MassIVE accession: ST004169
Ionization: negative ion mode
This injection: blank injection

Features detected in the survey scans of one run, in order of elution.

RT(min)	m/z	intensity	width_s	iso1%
24.91	125.0060	1.7e5	14	-
24.91	125.0125	1.4e5	43	-
24.91	182.0102	1.3e5	12	-
24.94	170.1172	1.7e5	33	-
24.94	235.1693	1.4e5	10	-
24.94	201.1119	1.4e5	16	-
24.94	157.9635	1.4e5	74	-
24.94	235.0087	1.3e5	54	-
24.94	259.0097	1.0e5	13	-
24.98	256.0365	1.8e5	14	-
24.98	130.0494	1.8e5	125	-
24.98	222.0143	1.4e5	10	-
24.98	242.0308	1.1e5	16	-
24.98	109.0056	9.0e4	17	-
25.01	237.0154	1.4e5	61	-
25.01	225.0429	1.3e5	18	-
25.04	238.1071	1.7e5	25	-
25.04	296.0424	1.6e5	20	-
25.04	324.9838	1.6e5	25	-
25.04	395.0452	1.5e5	29	-
25.04	174.9801	1.5e5	16	-
25.04	237.0901	1.2e5	16	-
25.04	297.1516	1.1e5	26	-
25.08	232.0254	1.8e5	25	-
25.08	251.0506	1.7e5	58	-
25.08	169.9094	1.6e5	33	-
25.08	210.0250	1.6e5	57	-
25.08	122.0063	8.8e4	33	-
25.11	215.0198	1.6e5	23	-
25.11	295.0207	1.4e5	68	-
25.18	208.0383	1.5e5	18	-
25.18	211.0360	1.2e5	10	-
25.18	351.0275	1.2e5	19	-
25.21	193.0252	1.7e5	48	-
25.21	123.0014	1.6e5	64	-
25.21	284.0522	1.6e5	21	-
25.21	150.5022	1.5e5	41	-
25.21	143.9342	1.3e5	70	-
25.21	310.0107	1.2e5	27	-
25.21	173.0805	1.2e5	31	-
